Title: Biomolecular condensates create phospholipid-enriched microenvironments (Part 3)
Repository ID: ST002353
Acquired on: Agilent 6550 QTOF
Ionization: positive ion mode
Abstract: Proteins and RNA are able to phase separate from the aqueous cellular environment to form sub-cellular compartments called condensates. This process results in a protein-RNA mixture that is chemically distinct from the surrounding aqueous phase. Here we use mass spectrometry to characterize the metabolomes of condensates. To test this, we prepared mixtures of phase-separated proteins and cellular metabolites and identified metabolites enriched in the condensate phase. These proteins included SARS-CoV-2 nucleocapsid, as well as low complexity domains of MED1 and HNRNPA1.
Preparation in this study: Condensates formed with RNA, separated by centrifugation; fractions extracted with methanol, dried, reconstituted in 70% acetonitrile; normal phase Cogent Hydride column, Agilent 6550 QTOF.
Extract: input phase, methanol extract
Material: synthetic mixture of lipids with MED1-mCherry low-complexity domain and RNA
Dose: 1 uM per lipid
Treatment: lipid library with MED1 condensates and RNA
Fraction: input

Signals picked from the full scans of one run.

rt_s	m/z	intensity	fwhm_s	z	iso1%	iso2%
1531	272.257	4.8e3	36	-	-	-
1531	327.077	4.8e3	23	-	-	-
1531	299.230	4.6e3	26	-	-	-
1531	181.085	3.9e3	10	-	-	-
1532	195.136	8.6e3	53	-	-	-
1532	155.105	7.6e3	50	-	-	-
1532	247.166	6.1e3	40	-	-	-
1532	253.242	5.9e3	24	-	-	-
1532	135.046	5.4e3	21	-	-	-
1532	185.116	4.6e3	32	-	-	-
1532	211.202	4.3e3	11	-	-	-
1532	268.161	4.0e3	28	-	-	-
1532	260.147	4.0e3	10	-	-	-
1532	229.151	3.9e3	10	-	-	-
1532	270.142	3.4e3	10	-	-	-
1533	273.219	1.9e4	49	-	-	-
1533	247.224	9.8e3	29	-	-	-
1533	334.169	9.0e3	42	-	-	-
1533	248.133	8.5e3	37	-	-	-
1533	316.162	7.8e3	19	-	-	-
1533	217.119	5.1e3	30	-	-	-
1533	229.177	4.4e3	25	-	-	-
1533	292.274	4.0e3	37	-	-	-
1533	244.191	3.2e3	9	-	-	-
1534	209.078	1.8e4	57	-	-	-
1534	331.186	1.7e4	52	-	-	-
1534	291.228	8.3e3	40	-	-	-
1534	109.064	6.3e3	36	-	-	-
1534	217.121	5.8e3	10	-	-	-
1534	199.132	4.6e3	24	-	-	-
1534	97.064	4.4e3	30	-	-	-
1534	215.093	3.6e3	30	-	-	-
1534	105.032	3.5e3	29	-	-	-
1534	313.273	3.4e3	10	-	-	-
1535	227.159	1.3e4	15	-	-	-
1535	214.088	1.2e4	75	-	-	-
1535	213.110	7.5e3	47	-	-	-
1535	354.242	5.5e3	44	-	-	-
1535	274.200	4.7e3	13	-	-	-
1535	381.165	4.6e3	19	-	-	-
1535	298.202	4.5e3	16	-	-	-
1535	275.125	3.6e3	21	-	-	-
1535	297.274	3.1e3	9	-	-	-
1535	231.134	2.8e3	22	-	-	-
1536	259.199	1.4e4	28	-	-	-
1536	245.187	1.4e4	55	-	-	-
1536	313.192	1.3e4	22	-	-	-
1536	287.233	9.7e3	51	1	31	-
1536	261.240	9.3e3	47	-	-	-
1536	265.213	7.1e3	22	-	-	-
1536	81.029	6.5e3	26	-	-	-
1536	297.224	5.9e3	30	-	-	-
1536	243.167	4.8e3	12	-	-	-
1536	305.262	4.4e3	15	-	-	-
1536	219.208	2.8e3	6	-	-	-
1537	247.225	7.9e3	31	-	-	-
1537	291.158	6.9e3	12	-	-	-
1537	275.255	6.7e3	26	-	-	-
1537	249.145	6.4e3	46	-	-	-
1537	309.280	5.8e3	9	-	-	-
1537	253.245	5.7e3	35	-	-	-
1537	275.163	5.6e3	22	-	-	-
1537	301.172	5.5e3	30	-	-	-
1537	223.095	5.2e3	34	-	-	-
1537	313.245	5.1e3	33	-	-	-
1537	342.195	4.8e3	17	-	-	-
1537	190.107	4.0e3	28	-	-	-
1537	264.195	3.5e3	8	-	-	-
1538	255.229	1.2e4	11	-	-	-
1538	104.991	1.1e4	26	-	-	-
1538	301.140	9.9e3	40	-	-	-
1538	317.171	7.7e3	39	-	-	-
1538	241.178	5.7e3	34	-	-	-
1538	231.170	5.7e3	17	-	-	-
1538	177.126	5.3e3	27	-	-	-
1538	233.152	5.0e3	34	-	-	-
1538	137.095	4.2e3	29	-	-	-
1538	85.063	3.9e3	27	-	-	-
1538	270.141	3.7e3	16	-	-	-
1538	260.195	3.6e3	7	-	-	-
1538	177.011	3.5e3	10	-	-	-
1538	270.248	3.4e3	24	-	-	-
1538	242.215	3.2e3	17	-	-	-
1538	150.062	2.7e3	11	-	-	-
1538	449.289	2.6e3	6	-	-	-
1538	341.274	2.5e3	7	-	-	-
1538	175.077	2.5e3	5	-	-	-
1538	163.147	2.4e3	13	-	-	-
1539	223.123	7.7e3	38	-	-	-
1539	173.087	7.2e3	38	-	-	-
1539	228.231	6.1e3	46	-	-	-
1539	301.168	5.5e3	11	-	-	-
1539	314.194	4.3e3	5	-	-	-
1539	425.296	3.9e3	19	-	-	-
1539	159.070	3.0e3	17	-	-	-
1539	301.248	2.8e3	8	-	-	-
1539	305.174	2.5e3	10	-	-	-
1539	305.208	2.4e3	8	-	-	-
1540	339.222	6.2e3	33	-	-	-
1540	257.074	6.0e3	27	-	-	-
1540	400.253	5.6e3	39	-	-	-
1540	263.123	4.1e3	14	-	-	-
1540	215.160	4.0e3	25	-	-	-
1540	332.191	4.0e3	21	-	-	-
1540	371.316	2.9e3	18	-	-	-
1540	121.099	2.7e3	9	-	-	-
1540	143.077	2.6e3	5	-	-	-
1540	300.215	2.4e3	7	-	-	-
1541	427.279	1.2e4	109	-	-	-
1541	367.990	4.3e3	27	-	-	-
1541	244.187	3.2e3	14	-	-	-
1542	337.060	2.0e4	29	1	14	-
1542	351.077	1.8e4	37	-	-	-
1542	629.152	8.4e3	23	-	-	-
1542	415.244	3.8e3	29	-	-	-
1542	301.212	3.7e3	29	-	-	-
1542	137.131	2.6e3	13	-	-	-
1542	300.289	2.3e3	10	-	-	-
1543	368.227	6.7e3	39	-	-	-
1543	715.489	6.2e3	37	-	-	-
1543	359.043	5.8e3	23	-	-	-
1543	243.170	4.3e3	13	-	-	-
1543	253.107	4.2e3	11	-	-	-
1543	373.058	3.9e3	18	-	-	-
1543	331.223	3.5e3	13	-	-	-
1543	665.149	3.5e3	15	-	-	-
1543	195.064	3.3e3	19	-	-	-
1543	350.165	2.5e3	11	-	-	-
1543	272.222	2.3e3	11	-	-	-
1544	379.182	3.2e4	22	1	18	7
1544	651.134	4.1e3	17	-	-	-
1544	357.127	3.5e3	25	-	-	-
1545	295.261	4.2e3	8	-	-	-
1545	271.226	3.6e3	14	-	-	-
1545	260.151	3.3e3	18	-	-	-
1545	299.258	3.1e3	14	-	-	-
1545	354.307	2.7e3	7	-	-	-
1545	173.117	2.6e3	9	-	-	-
1545	139.091	2.5e3	10	-	-	-
1546	643.167	6.3e3	25	-	-	-
1546	167.143	3.4e3	12	-	-	-
1546	258.203	3.1e3	16	-	-	-
1546	284.264	2.8e3	12	-	-	-
1546	630.155	2.5e3	10	-	-	-
1546	399.319	1.7e3	7	-	-	-
1547	313.210	7.0e3	9	-	-	-
1547	428.283	3.8e3	29	-	-	-
1548	113.068	2.6e3	11	-	-	-
1548	183.173	2.1e3	6	-	-	-
1549	285.210	9.5e3	44	-	-	-
1549	157.085	3.8e3	31	-	-	-
1550	385.131	4.6e3	31	-	-	-
1550	258.241	3.0e3	20	-	-	-
1550	301.248	2.8e3	9	-	-	-
1551	117.112	1.1e4	18	-	-	-
1551	667.108	5.0e3	15	-	-	-
1551	681.124	4.6e3	13	-	-	-
1551	354.282	4.1e3	19	-	-	-
1551	747.478	3.8e3	25	-	-	-
1551	107.068	2.7e3	8	-	-	-
1551	689.091	2.0e3	6	-	-	-
1552	313.191	8.9e3	7	-	-	-
1552	371.198	5.8e3	5	-	-	-
1552	286.210	2.5e3	6	-	-	-
1552	102.054	2.4e3	11	-	-	-
1552	135.115	2.3e3	8	-	-	-
1553	401.209	5.6e3	27	-	-	-
1553	375.017	4.3e3	15	-	-	-
1553	241.145	4.0e3	12	-	-	-
1553	363.254	2.1e3	14	-	-	-
1554	309.284	5.3e3	19	-	-	-
1554	205.119	3.4e3	12	-	-	-
1554	305.270	3.2e3	9	-	-	-
1554	324.271	2.9e3	8	-	-	-
1554	244.190	2.6e3	9	-	-	-
1554	228.164	2.5e3	9	-	-	-
1555	353.035	1.5e4	20	-	-	-
1555	367.051	1.2e4	19	-	-	-
1555	139.117	6.9e3	7	-	-	-
1555	179.142	5.0e3	28	-	-	-
1555	389.033	3.2e3	10	-	-	-
1555	286.237	3.1e3	6	-	-	-
1555	248.140	2.7e3	4	-	-	-
1556	381.237	1.9e4	58	1	24	-
1556	171.101	1.0e4	54	-	-	-
1556	313.197	9.0e3	7	1	34	-
1556	291.228	5.2e3	9	-	-	-
1556	207.136	4.8e3	32	-	-	-
1556	697.097	4.6e3	12	-	-	-
1556	232.153	4.1e3	34	-	-	-
1556	357.202	4.1e3	27	-	-	-
1556	413.264	3.8e3	30	-	-	-
1556	275.200	2.9e3	15	-	-	-
1556	153.130	2.9e3	14	-	-	-
1556	324.187	2.5e3	19	-	-	-
1556	673.156	2.2e3	7	-	-	-
1557	187.071	1.9e4	14	-	-	-
1557	195.172	5.9e3	45	-	-	-
1557	363.320	5.6e3	26	-	-	-
1557	250.112	5.1e3	16	-	-	-
